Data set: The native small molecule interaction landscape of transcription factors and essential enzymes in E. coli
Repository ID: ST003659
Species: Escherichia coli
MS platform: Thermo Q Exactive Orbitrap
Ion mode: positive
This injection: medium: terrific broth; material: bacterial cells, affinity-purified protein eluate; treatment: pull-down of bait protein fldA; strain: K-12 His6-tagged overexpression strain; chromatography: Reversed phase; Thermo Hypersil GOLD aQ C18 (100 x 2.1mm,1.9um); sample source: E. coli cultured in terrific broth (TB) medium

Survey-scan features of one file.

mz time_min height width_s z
203.243 3.80 1.3e5 10 -
118.157 3.87 1.9e5 20 -
128.953 3.93 9.6e5 79 -
118.089 3.93 2.3e5 15 -
265.359 4.00 1.3e5 10 -
118.156 4.04 1.8e5 12 -
235.330 4.04 8.8e4 14 -
199.216 4.06 5.5e5 38 1
118.089 4.08 2.5e5 13 -
235.142 4.08 1.2e5 24 -
265.134 4.10 1.6e5 38 -
317.219 4.10 7.5e4 28 -
469.147 4.17 1.3e5 101 -
403.176 4.21 2.9e5 123 -
131.154 4.23 2.7e5 119 -
235.334 4.25 9.6e4 17 -
118.157 4.27 2.0e5 22 -
265.364 4.27 1.2e5 15 -
118.088 4.34 2.2e5 9 -
265.131 4.34 1.3e5 12 -
480.298 4.40 1.3e5 46 -
265.135 4.49 1.4e5 12 -
235.142 4.49 1.2e5 26 -
178.158 4.61 2.0e5 22 -
118.157 4.66 2.7e5 17 -
235.334 4.66 1.5e5 26 -
265.363 4.66 1.4e5 20 -
369.313 4.72 1.9e5 6 -
164.143 4.72 1.2e5 32 -
203.242 4.72 1.1e5 40 -
298.215 4.74 9.7e4 37 -
204.251 4.76 8.1e4 14 -
118.089 4.78 2.1e5 19 -
265.137 4.78 1.0e5 28 -
265.364 4.81 1.5e5 13 -
363.183 4.83 2.5e5 111 -
118.088 4.95 2.8e5 41 -
118.156 5.06 3.0e5 23 -
118.087 5.06 2.1e5 6 -
265.134 5.10 1.4e5 28 -
377.178 5.13 8.6e4 59 -
317.219 5.13 8.2e4 10 -
536.234 5.15 7.9e4 50 -
183.149 5.25 1.4e5 8 -
300.264 5.25 1.2e5 11 -
118.088 5.32 3.0e5 32 -
131.154 5.44 2.3e5 104 -
265.131 5.44 1.5e5 34 -
397.137 5.51 1.1e5 57 -
383.329 5.53 1.8e5 8 -
118.158 5.55 2.1e5 9 -
203.242 5.57 9.8e4 14 -
116.143 5.59 6.1e6 10 1
536.234 5.59 9.4e4 47 -
118.156 5.63 2.6e5 22 -
279.263 5.63 1.6e5 10 -
265.361 5.63 1.4e5 50 -
480.298 5.68 1.2e5 29 -
403.176 5.72 2.6e5 27 -
141.107 5.74 2.4e5 39 -
235.140 5.74 1.8e5 65 -
146.153 5.76 1.2e5 11 -
297.212 5.80 6.7e5 50 -
128.953 5.80 6.1e5 36 -
118.157 5.80 3.0e5 11 -
178.158 5.80 3.0e5 19 1
235.335 5.80 1.8e5 31 -
363.183 5.82 2.2e5 39 -
246.068 5.82 1.9e5 36 -
286.061 5.82 1.7e5 29 -
469.147 5.85 7.7e4 28 -
180.096 5.87 3.7e5 38 -
265.366 5.87 8.8e4 9 -
124.109 5.93 2.3e5 44 -
342.197 5.93 8.4e4 39 -
164.143 5.93 7.6e4 44 -
186.109 5.95 2.0e5 34 -
265.134 5.95 1.5e5 20 -
265.362 6.02 1.5e5 47 -
258.223 6.06 4.9e5 58 -
118.089 6.06 2.2e5 8 -
235.143 6.10 1.9e5 9 -
265.135 6.10 1.4e5 8 -
118.088 6.12 3.6e5 9 -
118.156 6.19 3.4e5 34 -
386.373 6.19 1.6e5 6 -
180.101 6.19 8.2e4 8 -
265.131 6.23 1.2e5 10 -
397.345 6.25 2.1e5 5 -
120.138 6.29 8.2e4 20 -
118.087 6.31 3.0e5 6 -
265.135 6.35 1.3e5 9 -
1067.353 6.37 1.4e5 420 -
321.183 6.42 1.9e6 89 1
381.127 6.44 8.1e4 15 -
209.201 6.46 1.8e5 13 -
297.212 6.52 2.2e5 41 -
118.087 6.52 1.8e5 10 -
203.243 6.52 1.3e5 6 -
361.149 6.54 2.7e5 70 -
124.109 6.54 1.1e5 26 -
118.259 6.58 8.4e4 14 -
445.125 6.58 7.3e4 10 -
425.376 6.60 6.4e5 6 -
118.157 6.60 4.1e5 21 -
123.091 6.60 1.2e5 101 -
186.110 6.60 8.5e4 21 -
218.190 6.62 1.0e5 31 -
458.338 6.64 3.8e5 5 1
265.365 6.69 1.3e5 16 -
118.157 6.71 3.8e5 11 -
118.088 6.73 6.1e5 22 -
235.140 6.73 4.1e5 21 -
238.247 6.73 1.9e5 22 -
265.132 6.73 1.4e5 42 -
192.174 6.73 1.2e5 44 -
401.108 6.73 7.4e4 19 -
483.382 6.75 1.0e5 26 -
425.376 6.77 2.7e6 6 1
441.371 6.77 5.3e5 5 -
364.148 6.81 3.0e5 63 -
369.150 6.83 2.6e5 37 -
534.354 6.83 1.7e5 6 -
292.180 6.83 7.4e4 9 -
367.148 6.85 4.5e5 67 -
651.388 6.85 1.4e5 6 -
363.147 6.87 1.9e5 58 -
116.143 6.89 2.7e6 53 1
378.127 6.89 7.7e4 9 -
578.380 6.91 2.7e5 5 -
366.149 6.94 2.7e5 66 -
265.136 6.94 1.3e5 19 -
235.331 6.96 2.6e5 12 -
365.147 6.98 2.8e5 68 -
622.406 7.00 1.6e5 5 -
365.133 7.00 1.4e5 43 -
877.776 7.00 1.3e5 124 -
118.157 7.02 6.6e5 17 -
180.101 7.02 1.1e5 41 -
132.138 7.02 1.0e5 10 -
547.412 7.02 1.0e5 11 -
124.109 7.08 7.7e4 20 -
238.245 7.12 1.7e5 35 -
121.130 7.14 7.3e4 14 -
343.295 7.16 1.1e6 5 1
460.410 7.16 6.0e5 6 -
444.415 7.16 4.7e5 5 -
381.127 7.16 1.5e5 46 -
367.136 7.16 8.1e4 12 -
118.088 7.18 7.2e5 18 -
105.138 7.18 1.1e5 103 -
152.070 7.18 8.5e4 8 -
203.243 7.20 1.6e5 21 -
141.102 7.22 1.4e5 22 -
501.408 7.24 7.9e6 7 1
517.402 7.24 2.0e6 6 1
533.397 7.24 8.9e5 8 1
523.374 7.24 4.3e5 12 -
390.264 7.24 4.3e5 5 -
118.093 7.24 9.3e4 48 -
469.403 7.26 2.0e8 6 1
485.398 7.26 4.6e7 6 1
501.392 7.26 1.7e7 6 1
574.264 7.26 3.3e5 5 -
789.528 7.26 2.7e5 5 -
507.380 7.26 2.2e5 5 -
390.286 7.26 8.0e4 11 -
141.107 7.28 1.2e5 31 -
488.300 7.32 2.7e6 6 1
526.277 7.32 9.4e5 6 -
409.161 7.32 8.8e5 5 -
527.423 7.32 1.6e5 10 -
666.432 7.32 1.2e5 7 -
121.130 7.32 1.0e5 16 -
525.429 7.34 1.3e6 5 -
504.294 7.34 5.0e5 5 -
541.423 7.34 4.9e5 5 -
220.246 7.34 2.0e5 46 -
425.376 7.34 1.0e5 25 -
553.397 7.36 3.4e5 6 -
515.423 7.38 1.3e7 7 1
531.418 7.38 3.0e6 7 1
547.413 7.38 2.1e6 7 1
569.394 7.38 3.2e5 6 1
203.242 7.38 1.5e5 10 -
483.418 7.40 3.7e5 5 -
180.101 7.40 1.2e5 7 -
513.429 7.42 6.7e5 5 -
255.219 7.42 1.3e5 11 -
265.133 7.42 1.2e5 34 -
155.154 7.44 1.4e5 57 -
118.088 7.46 7.5e5 25 -
235.142 7.46 4.6e5 28 -
319.167 7.48 2.1e5 95 -
557.454 7.50 3.4e5 5 -
141.102 7.50 1.7e5 6 -
290.268 7.50 1.2e5 6 -
365.132 7.50 1.0e5 7 -
477.379 7.52 2.9e6 5 1
493.374 7.52 9.1e5 5 -
